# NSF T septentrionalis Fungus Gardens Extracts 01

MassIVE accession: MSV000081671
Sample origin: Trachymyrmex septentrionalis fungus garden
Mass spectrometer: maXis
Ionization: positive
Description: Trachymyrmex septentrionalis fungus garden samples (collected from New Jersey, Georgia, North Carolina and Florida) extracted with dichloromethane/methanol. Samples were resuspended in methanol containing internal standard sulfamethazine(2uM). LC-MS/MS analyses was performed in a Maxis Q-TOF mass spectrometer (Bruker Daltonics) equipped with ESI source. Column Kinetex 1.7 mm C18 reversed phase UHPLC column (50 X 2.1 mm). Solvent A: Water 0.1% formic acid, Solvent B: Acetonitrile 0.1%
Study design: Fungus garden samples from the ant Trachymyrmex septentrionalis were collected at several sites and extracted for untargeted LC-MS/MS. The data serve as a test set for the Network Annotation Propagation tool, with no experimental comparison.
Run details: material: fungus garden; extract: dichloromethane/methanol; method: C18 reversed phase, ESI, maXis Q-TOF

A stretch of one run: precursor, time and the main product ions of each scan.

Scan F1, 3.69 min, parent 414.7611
177.116 (12), 178.114 (12), 188.099 (12), 191.061 (15), 202.101 (13), 222.089 (12), 225.088 (11), 225.973 (15), 233.080 (21), 237.079 (11), 244.244 (11), 248.044 (13), 249.001 (10), 262.156 (14), 264.160 (12), 265.024 (15), 265.140 (13), 268.010 (11), 277.082 (14), 279.957 (19), 281.041 (100), 283.064 (39), 316.025 (11), 340.206 (16), 343.135 (15), 361.068 (12), 371.224 (17), 399.684 (11)

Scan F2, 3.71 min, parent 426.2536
199.103 (26), 202.113 (36), 210.104 (28), 217.105 (29), 240.110 (30), 243.121 (31), 277.085 (38), 278.096 (31), 285.137 (35), 305.151 (35), 312.721 (29), 318.038 (27), 318.195 (33), 321.119 (28), 331.183 (35), 331.214 (29), 343.143 (37), 357.233 (28), 359.733 (40), 372.188 (44), 375.147 (35), 403.204 (100)

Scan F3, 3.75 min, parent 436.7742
177.122 (55), 196.116 (65), 213.091 (61), 220.090 (64), 229.139 (72), 234.928 (70), 235.122 (73), 238.124 (74), 265.162 (58), 269.109 (82), 283.051 (74), 285.153 (67), 287.137 (55), 303.071 (88), 305.218 (56), 324.149 (72), 330.073 (58), 337.219 (86), 338.171 (100), 340.909 (66), 346.115 (55), 353.016 (69), 359.181 (73), 396.660 (97), 403.271 (56), 403.828 (66), 423.073 (64), 434.295 (84)

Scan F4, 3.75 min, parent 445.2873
195.130 (71), 203.078 (61), 214.014 (50), 217.100 (54), 217.127 (54), 221.136 (52), 233.068 (52), 238.117 (63), 240.108 (100), 241.118 (69), 243.114 (56), 244.145 (53), 275.206 (71), 283.171 (75), 292.140 (71), 295.040 (70), 315.119 (89), 322.120 (58), 324.133 (51), 327.982 (80), 343.168 (65), 356.218 (58), 365.145 (54), 390.460 (62), 390.970 (62), 396.173 (72), 419.224 (82), 426.214 (68)

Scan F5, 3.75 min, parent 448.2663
189.112 (61), 196.083 (61), 203.076 (67), 245.116 (69), 253.108 (55), 259.118 (55), 262.034 (61), 277.094 (68), 282.173 (51), 283.176 (53), 298.172 (61), 301.125 (60), 306.153 (53), 307.922 (72), 321.112 (81), 351.189 (58), 365.160 (74), 366.196 (75), 375.196 (62), 391.195 (66), 409.171 (100), 420.167 (50), 425.222 (68)

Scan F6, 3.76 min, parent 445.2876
177.117 (85), 199.081 (74), 202.105 (53), 209.150 (55), 214.162 (51), 222.144 (63), 247.135 (53), 253.110 (70), 262.114 (62), 269.069 (55), 269.152 (51), 278.025 (66), 282.171 (88), 283.170 (51), 287.143 (48), 291.095 (54), 292.108 (53), 294.082 (67), 298.056 (49), 301.012 (48), 321.120 (58), 333.093 (52), 356.140 (52), 375.203 (49), 381.113 (59), 386.984 (49), 425.723 (100), 427.235 (66)

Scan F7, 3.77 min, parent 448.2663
175.100 (43), 180.995 (32), 185.091 (37), 206.117 (38), 221.062 (52), 229.097 (35), 248.121 (32), 261.134 (59), 262.123 (100), 281.166 (37), 297.127 (34), 298.066 (58), 303.139 (65), 308.203 (35), 328.003 (43), 337.207 (36), 359.017 (38), 396.208 (39), 420.236 (36), 433.100 (38), 435.205 (33)

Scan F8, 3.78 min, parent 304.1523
175.925 (7), 188.006 (4), 189.015 (7), 194.021 (6), 196.922 (10), 199.965 (10), 203.119 (12), 216.096 (6), 220.167 (7), 241.128 (17), 244.113 (20), 246.125 (7), 248.137 (14), 255.090 (5), 261.159 (3), 277.121 (9), 287.085 (7), 296.110 (11), 304.154 (100)

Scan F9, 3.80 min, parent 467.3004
202.014 (74), 217.110 (63), 219.127 (100), 235.091 (52), 238.121 (68), 244.030 (59), 279.201 (56), 284.149 (67), 305.119 (67), 307.169 (61), 308.035 (53), 314.008 (66), 319.184 (57), 324.129 (72), 332.169 (62), 334.160 (61), 341.089 (58), 356.123 (59), 358.892 (60), 371.230 (73), 390.088 (59), 393.209 (94), 397.034 (58), 403.227 (92), 420.136 (53), 426.198 (77), 429.159 (68), 449.098 (53)

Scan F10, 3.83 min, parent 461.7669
170.091 (100), 195.149 (64), 202.110 (88), 212.093 (62), 216.031 (71), 238.119 (62), 281.038 (92), 287.146 (62), 288.069 (57), 304.164 (84), 310.919 (53), 320.154 (72), 320.935 (58), 329.157 (62), 338.126 (58), 343.073 (74), 351.004 (92), 356.140 (65), 360.181 (51), 386.139 (60), 389.159 (68), 403.149 (60), 419.224 (83), 427.209 (54), 435.270 (76), 436.110 (52), 457.942 (54), 459.196 (84)

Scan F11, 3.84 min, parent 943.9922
304.154 (15), 326.130 (10), 347.146 (12), 366.063 (9), 395.160 (12), 408.474 (9), 433.478 (8), 460.370 (9), 470.031 (10), 553.990 (11), 556.335 (8), 634.495 (11), 652.051 (9), 662.218 (11), 683.292 (9), 684.605 (12), 687.710 (13), 716.930 (12), 717.570 (12), 758.992 (11), 828.036 (8), 830.415 (8), 845.313 (9), 891.827 (11), 908.393 (9), 929.192 (11), 932.687 (9), 943.980 (100)

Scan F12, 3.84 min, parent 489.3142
177.155 (54), 186.064 (49), 203.105 (60), 213.129 (100), 226.894 (47), 235.103 (46), 239.086 (55), 264.910 (48), 265.166 (68), 281.045 (44), 304.150 (66), 309.189 (62), 314.892 (79), 329.101 (68), 332.051 (75), 337.102 (49), 338.135 (49), 347.197 (58), 349.983 (61), 354.111 (45), 362.139 (52), 377.188 (60), 378.893 (53), 382.684 (66), 390.156 (60), 454.670 (81), 463.078 (50), 471.016 (50)

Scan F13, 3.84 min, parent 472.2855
215.107 (73), 216.152 (75), 225.107 (86), 227.070 (52), 228.102 (66), 229.103 (100), 233.147 (64), 261.128 (54), 264.082 (82), 272.140 (77), 292.102 (61), 301.194 (74), 303.137 (60), 304.156 (52), 311.106 (89), 333.154 (66), 340.103 (51), 360.118 (58), 378.115 (52), 397.214 (80), 409.080 (55), 444.118 (79), 451.695 (87), 469.256 (64), 469.756 (53), 470.266 (76), 470.326 (63), 470.743 (70)

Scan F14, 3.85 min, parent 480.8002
170.063 (50), 193.017 (50), 199.098 (48), 201.060 (46), 202.092 (52), 210.104 (55), 210.149 (50), 232.131 (52), 253.086 (75), 293.131 (55), 295.205 (56), 303.952 (47), 325.203 (57), 338.128 (90), 339.146 (45), 343.129 (100), 361.955 (45), 366.965 (50), 377.136 (64), 377.989 (43), 393.196 (68), 410.006 (52), 422.193 (46), 432.108 (56), 449.174 (59), 462.048 (60), 463.248 (53), 464.262 (50)

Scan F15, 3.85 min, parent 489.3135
176.105 (45), 177.114 (56), 188.024 (57), 188.099 (73), 217.151 (59), 229.111 (46), 236.174 (40), 245.144 (54), 257.091 (55), 260.102 (41), 261.120 (64), 304.158 (100), 317.114 (58), 331.173 (67), 338.117 (56), 339.153 (53), 342.113 (42), 344.176 (69), 373.174 (51), 375.214 (66), 382.093 (60), 391.198 (50), 411.258 (56), 419.243 (47), 452.215 (52), 454.202 (97), 465.057 (45), 467.181 (42)

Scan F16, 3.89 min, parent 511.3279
179.128 (27), 190.120 (25), 199.124 (29), 221.141 (100), 236.139 (28), 238.155 (23), 239.146 (24), 243.102 (24), 258.989 (31), 265.156 (20), 284.201 (24), 289.151 (29), 309.180 (29), 310.173 (22), 321.114 (29), 328.168 (41), 352.936 (22), 355.215 (25), 360.080 (23), 365.138 (23), 391.198 (25), 400.191 (23), 410.283 (21), 430.263 (24), 435.224 (23), 476.252 (32), 481.273 (27), 491.249 (24)

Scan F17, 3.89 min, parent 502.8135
177.114 (100), 184.066 (29), 184.836 (24), 205.130 (33), 214.109 (33), 215.064 (28), 217.045 (35), 227.069 (29), 236.119 (30), 280.163 (38), 282.180 (35), 284.134 (28), 285.151 (26), 299.102 (24), 306.153 (33), 328.220 (27), 344.108 (40), 345.176 (33), 367.149 (28), 371.155 (24), 376.197 (31), 391.263 (23), 403.087 (42), 414.168 (27), 422.239 (39), 452.131 (31), 453.250 (36), 479.715 (33)

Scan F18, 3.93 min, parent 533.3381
177.113 (97), 198.991 (44), 229.109 (46), 232.126 (54), 278.185 (43), 312.948 (54), 318.120 (51), 328.159 (40), 331.061 (44), 335.130 (55), 344.109 (43), 349.182 (49), 354.127 (44), 363.941 (51), 388.973 (44), 415.244 (43), 432.055 (75), 438.155 (58), 463.193 (40), 469.241 (42), 470.716 (45), 471.286 (55), 479.221 (57), 496.239 (45), 498.986 (52), 516.330 (40), 523.276 (100), 531.303 (53)

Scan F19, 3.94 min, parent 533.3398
177.113 (70), 199.095 (32), 221.084 (36), 221.139 (68), 239.146 (46), 254.137 (36), 263.970 (41), 309.202 (60), 327.197 (47), 340.143 (34), 351.206 (35), 363.082 (32), 365.176 (42), 371.113 (51), 371.225 (34), 372.872 (34), 375.223 (34), 388.038 (34), 396.150 (36), 409.177 (34), 420.258 (34), 433.520 (33), 451.108 (33), 469.750 (48), 483.142 (33), 507.280 (42), 513.273 (100), 514.148 (37)

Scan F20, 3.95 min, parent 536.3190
166.091 (55), 180.129 (56), 188.103 (79), 221.139 (91), 229.056 (59), 248.896 (55), 277.175 (58), 305.158 (92), 312.191 (63), 319.077 (82), 321.109 (67), 369.169 (55), 386.993 (54), 391.197 (100), 393.216 (68), 445.145 (87), 449.254 (60), 474.161 (58), 482.255 (61), 523.284 (68), 533.294 (69), 534.307 (59)

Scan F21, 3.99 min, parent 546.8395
177.118 (15), 184.076 (16), 205.126 (17), 227.160 (15), 229.136 (20), 230.158 (18), 231.141 (24), 245.110 (18), 263.124 (20), 264.123 (26), 283.168 (16), 284.173 (16), 296.195 (17), 304.148 (100), 305.155 (24), 337.095 (16), 338.173 (15), 340.155 (16), 349.179 (18), 362.199 (18), 377.097 (16), 383.167 (19), 393.658 (18), 501.264 (19), 507.666 (15), 524.261 (25), 528.888 (18), 531.207 (19)

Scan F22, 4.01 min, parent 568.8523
168.109 (54), 205.002 (62), 219.121 (69), 265.209 (55), 282.169 (56), 283.181 (100), 304.146 (100), 326.151 (94), 338.124 (89), 374.163 (47), 419.182 (47), 427.277 (51), 435.219 (51), 440.178 (47), 441.249 (51), 451.031 (49), 451.538 (63), 474.120 (52), 475.280 (50), 483.297 (50), 496.740 (58), 501.713 (54), 508.079 (50), 540.015 (51), 553.297 (60), 566.300 (73), 567.300 (80), 567.348 (55)

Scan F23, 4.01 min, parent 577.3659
177.111 (90), 199.090 (62), 199.136 (61), 209.110 (42), 219.119 (46), 227.153 (45), 245.147 (46), 247.071 (49), 265.135 (44), 282.167 (100), 283.182 (62), 311.206 (55), 312.132 (49), 314.147 (42), 320.115 (51), 327.213 (81), 378.247 (52), 396.085 (46), 396.162 (54), 419.221 (81), 434.213 (49), 440.103 (50), 497.658 (46), 507.285 (54), 517.331 (46), 523.302 (55), 525.294 (58), 557.282 (48)

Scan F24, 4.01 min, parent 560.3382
177.113 (10), 186.119 (5), 200.067 (5), 210.119 (5), 212.094 (5), 220.145 (9), 221.134 (6), 237.142 (4), 246.149 (5), 253.073 (6), 261.132 (5), 264.163 (8), 265.146 (6), 268.960 (5), 272.084 (5), 282.168 (100), 301.135 (5), 304.149 (18), 356.139 (5), 366.209 (6), 388.071 (5), 442.870 (6), 466.069 (5), 478.974 (5), 488.687 (6), 557.314 (9), 557.802 (10), 558.304 (5)

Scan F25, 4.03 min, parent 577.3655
177.113 (91), 188.110 (75), 213.138 (51), 221.136 (69), 223.142 (52), 243.130 (62), 282.177 (49), 283.177 (50), 303.138 (69), 320.062 (57), 327.196 (47), 332.973 (47), 336.166 (100), 353.176 (52), 362.055 (49), 374.152 (49), 383.146 (45), 406.106 (46), 419.075 (47), 422.189 (56), 473.288 (64), 482.095 (52), 503.006 (46), 507.274 (94), 509.297 (63), 528.201 (63), 557.174 (50), 575.343 (48)

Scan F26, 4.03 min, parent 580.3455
166.090 (66), 199.101 (84), 221.139 (72), 305.149 (76), 306.150 (73), 326.125 (60), 326.208 (56), 331.187 (63), 365.137 (63), 366.453 (58), 371.190 (96), 391.189 (58), 406.993 (56), 415.263 (56), 419.226 (75), 423.170 (56), 425.112 (65), 444.036 (72), 468.533 (61), 473.456 (60), 479.246 (100), 507.273 (57), 561.183 (80), 578.262 (68), 578.302 (82)

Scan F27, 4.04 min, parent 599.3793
177.113 (58), 178.120 (30), 199.077 (31), 207.136 (38), 215.106 (43), 221.138 (96), 267.125 (34), 285.104 (31), 303.111 (35), 309.189 (100), 310.191 (32), 311.194 (35), 312.207 (32), 322.084 (39), 325.196 (49), 356.148 (45), 366.210 (35), 372.144 (33), 388.149 (45), 395.017 (38), 402.151 (45), 442.258 (31), 459.169 (32), 474.491 (34), 479.241 (42), 481.268 (37), 521.273 (37), 591.360 (38)

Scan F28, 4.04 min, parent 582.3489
180.126 (36), 222.139 (26), 230.130 (24), 238.047 (33), 301.279 (31), 304.147 (36), 311.232 (35), 322.949 (25), 341.066 (31), 356.204 (28), 358.136 (30), 376.198 (32), 377.077 (26), 380.098 (27), 390.887 (25), 408.873 (26), 413.163 (39), 444.104 (26), 467.089 (35), 483.202 (28), 521.575 (31), 522.254 (32), 529.528 (35), 578.311 (26), 579.318 (100), 579.814 (38), 580.310 (47)

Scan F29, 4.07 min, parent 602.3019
177.117 (9), 180.069 (10), 198.077 (83), 199.078 (13), 216.086 (53), 231.172 (18), 255.170 (17), 256.129 (35), 257.115 (20), 267.098 (37), 268.104 (9), 285.108 (48), 301.101 (8), 302.133 (11), 329.169 (11), 336.118 (59), 354.130 (100), 355.132 (24), 372.138 (66), 387.213 (9), 389.166 (17), 390.150 (19), 405.235 (11), 425.203 (9), 452.246 (9), 472.199 (15), 485.226 (10), 567.303 (9)

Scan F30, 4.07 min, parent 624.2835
155.101 (6), 215.076 (3), 228.176 (4), 286.075 (4), 291.067 (4), 298.100 (3), 340.189 (5), 354.040 (4), 366.128 (6), 371.174 (4), 372.269 (4), 412.129 (5), 414.140 (3), 431.650 (3), 480.241 (3), 493.196 (6), 510.254 (7), 511.196 (16), 512.205 (4), 567.240 (3), 580.259 (4), 602.010 (4), 605.243 (3), 606.269 (7), 620.813 (4), 622.023 (39), 622.256 (4), 624.287 (100)

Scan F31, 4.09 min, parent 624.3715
177.113 (18), 199.096 (11), 221.140 (17), 223.152 (13), 231.176 (15), 265.164 (13), 276.087 (8), 287.149 (17), 304.155 (9), 309.188 (15), 326.980 (10), 366.132 (8), 381.143 (8), 390.249 (11), 402.167 (10), 410.145 (9), 481.267 (9), 492.229 (10), 492.470 (10), 505.082 (8), 526.334 (10), 569.310 (15), 580.257 (14), 586.279 (10), 622.027 (100)

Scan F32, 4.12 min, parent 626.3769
188.098 (26), 211.085 (15), 230.101 (26), 244.116 (17), 251.106 (17), 303.116 (18), 329.114 (23), 336.188 (30), 351.207 (25), 357.186 (16), 365.185 (20), 393.209 (21), 407.131 (19), 412.242 (20), 422.190 (20), 451.910 (26), 457.458 (24), 507.266 (16), 510.283 (19), 511.204 (35), 570.196 (16), 571.378 (21), 616.286 (16), 623.028 (24), 623.343 (22), 623.842 (31), 624.043 (18), 624.281 (100)

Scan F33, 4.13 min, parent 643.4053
177.114 (30), 182.062 (34), 186.891 (32), 199.093 (40), 199.128 (100), 200.126 (40), 219.123 (39), 221.136 (33), 223.156 (33), 235.091 (34), 265.167 (38), 267.193 (30), 282.933 (47), 284.168 (36), 309.190 (63), 336.181 (50), 375.197 (48), 391.191 (64), 411.102 (38), 452.053 (32), 462.982 (65), 465.978 (34), 466.871 (30), 467.135 (33), 481.276 (29), 507.292 (29), 540.128 (31), 606.238 (30)

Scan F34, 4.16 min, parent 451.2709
178.005 (93), 193.064 (80), 205.072 (86), 280.925 (75), 289.164 (82), 292.144 (85), 321.037 (79), 326.974 (72), 328.176 (85), 360.235 (80), 369.182 (85), 391.198 (76), 393.208 (71), 431.025 (100), 437.900 (95)

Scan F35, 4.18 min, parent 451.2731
173.026 (58), 195.125 (60), 198.016 (57), 198.984 (38), 240.117 (69), 255.000 (43), 270.060 (46), 278.166 (60), 282.056 (56), 289.153 (39), 325.099 (43), 331.140 (39), 344.077 (43), 347.159 (47), 353.158 (38), 414.224 (40), 435.224 (100), 436.103 (43), 436.333 (41), 437.253 (58), 441.953 (38)

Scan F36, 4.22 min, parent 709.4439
199.120 (24), 221.139 (100), 223.157 (17), 265.167 (18), 283.165 (18), 292.137 (17), 309.191 (23), 354.226 (17), 361.654 (18), 397.240 (22), 415.249 (24), 424.108 (17), 476.218 (18), 479.241 (18), 518.253 (19), 528.799 (18), 551.312 (17), 568.056 (23), 595.388 (17), 611.450 (18), 659.297 (21), 661.699 (18), 669.346 (22), 679.407 (19), 682.143 (19), 686.868 (20), 690.359 (19), 698.609 (17)

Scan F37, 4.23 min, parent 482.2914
174.075 (60), 232.139 (71), 238.046 (90), 263.124 (53), 319.191 (53), 327.201 (52), 328.163 (69), 330.132 (57), 349.201 (100), 385.180 (55), 420.216 (49), 421.096 (53), 437.243 (63), 447.237 (49), 480.264 (55)

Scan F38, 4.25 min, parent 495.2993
210.110 (64), 248.072 (73), 251.075 (60), 277.214 (57), 314.084 (61), 336.175 (71), 337.157 (89), 349.186 (57), 364.135 (71), 385.147 (59), 416.050 (65), 435.239 (72), 436.229 (81), 437.238 (67), 447.225 (61), 449.238 (100), 481.269 (59), 491.263 (66)

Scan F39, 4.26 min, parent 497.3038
170.110 (61), 171.083 (58), 218.099 (89), 233.069 (52), 297.975 (60), 306.162 (54), 321.100 (53), 395.486 (96), 437.238 (77), 451.514 (55), 481.263 (100), 485.688 (60), 486.165 (54)

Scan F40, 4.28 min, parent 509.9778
190.025 (60), 196.077 (77), 210.021 (62), 226.094 (65), 309.159 (65), 332.149 (65), 386.468 (70), 395.061 (61), 407.040 (67), 414.459 (60), 425.202 (70), 432.478 (100), 444.475 (77), 451.500 (95)

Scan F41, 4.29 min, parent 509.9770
221.143 (100), 235.074 (53), 235.120 (53), 271.006 (50), 276.063 (57), 283.186 (59), 303.176 (49), 321.089 (64), 330.881 (58), 332.069 (53), 352.136 (66), 375.184 (51), 386.996 (56), 391.726 (63), 392.135 (48), 394.188 (52), 397.487 (54), 437.134 (50), 455.138 (52), 485.255 (55), 507.299 (54)

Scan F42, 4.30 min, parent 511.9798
177.110 (89), 185.107 (70), 199.094 (71), 221.141 (65), 238.050 (72), 240.106 (78), 249.097 (79), 321.962 (76), 327.162 (100), 327.200 (73), 338.188 (94), 367.134 (68), 407.062 (82), 424.489 (67), 425.106 (78), 426.130 (100), 430.998 (80), 437.230 (91), 481.260 (64)

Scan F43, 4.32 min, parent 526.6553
177.111 (78), 188.065 (42), 208.082 (63), 219.122 (42), 306.157 (42), 309.185 (46), 349.182 (100), 431.726 (44), 435.221 (47), 437.230 (96), 445.118 (46), 481.258 (70)

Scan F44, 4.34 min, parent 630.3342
195.106 (17), 198.113 (19), 208.095 (23), 222.087 (15), 226.111 (32), 231.080 (15), 231.171 (29), 244.119 (24), 249.121 (30), 256.135 (24), 264.176 (15), 285.142 (16), 286.142 (18), 295.134 (17), 313.138 (24), 314.138 (26), 354.161 (20), 364.154 (52), 365.153 (15), 371.215 (15), 382.160 (100), 399.178 (15), 400.176 (40), 401.172 (20), 410.916 (15), 417.188 (15), 498.829 (15), 500.280 (15)

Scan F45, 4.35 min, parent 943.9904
279.047 (7), 285.919 (9), 355.087 (8), 395.041 (9), 415.074 (11), 435.234 (9), 448.166 (9), 454.889 (8), 490.104 (7), 531.074 (8), 554.273 (9), 609.165 (7), 629.305 (8), 638.750 (7), 647.235 (8), 656.248 (8), 663.145 (8), 714.485 (8), 755.020 (11), 758.927 (7), 796.142 (8), 852.963 (8), 889.016 (10), 902.479 (12), 907.534 (8), 907.861 (8), 942.484 (9), 943.987 (100)

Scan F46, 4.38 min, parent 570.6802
166.085 (32), 181.044 (39), 221.139 (100), 227.141 (29), 237.115 (37), 243.122 (34), 252.077 (37), 305.138 (44), 342.013 (29), 347.170 (43), 373.246 (28), 375.202 (40), 393.210 (45), 444.206 (40), 463.246 (35), 465.243 (31), 479.256 (35), 508.283 (28), 523.279 (32), 534.212 (33)

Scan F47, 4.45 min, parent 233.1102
189.049 (5), 191.064 (4), 233.110 (100)

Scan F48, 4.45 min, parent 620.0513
210.123 (100), 213.123 (63), 265.162 (71), 283.148 (77), 284.149 (53), 288.151 (56), 313.216 (75), 349.185 (67), 354.057 (58), 379.898 (83), 387.010 (56), 392.171 (73), 393.219 (94), 407.190 (52), 408.980 (64), 410.879 (63), 469.675 (63), 478.308 (60), 536.281 (73), 540.002 (81), 564.107 (71), 579.798 (64), 597.187 (81), 604.236 (61), 609.978 (100), 613.350 (63), 616.663 (55), 617.014 (67)

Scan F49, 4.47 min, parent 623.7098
175.094 (8), 177.109 (15), 188.091 (14), 221.143 (9), 223.156 (7), 227.109 (11), 256.080 (9), 295.151 (8), 334.895 (7), 354.206 (9), 372.042 (7), 385.471 (9), 387.266 (13), 389.182 (9), 389.241 (9), 393.220 (8), 396.225 (9), 435.216 (8), 455.986 (8), 461.088 (8), 470.933 (8), 495.679 (8), 516.156 (9), 521.523 (14), 525.309 (9), 580.812 (10), 611.333 (9), 622.027 (100)

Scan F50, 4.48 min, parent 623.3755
177.110 (57), 200.091 (50), 210.994 (59), 232.125 (81), 239.157 (66), 247.163 (53), 267.201 (56), 269.080 (47), 279.108 (51), 316.995 (64), 329.175 (69), 330.129 (51), 350.069 (72), 351.227 (81), 363.248 (53), 373.943 (47), 379.160 (49), 453.227 (83), 459.284 (47), 476.007 (60), 477.971 (48), 501.155 (71), 505.008 (74), 511.247 (68), 517.262 (51), 540.014 (100), 562.453 (51), 602.302 (74)

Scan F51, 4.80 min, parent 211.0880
167.062 (8), 168.058 (4), 169.079 (37), 170.084 (4), 182.082 (3), 183.058 (6), 185.072 (4), 186.071 (4), 192.068 (22), 193.077 (78), 193.134 (3), 194.082 (21), 211.087 (100)
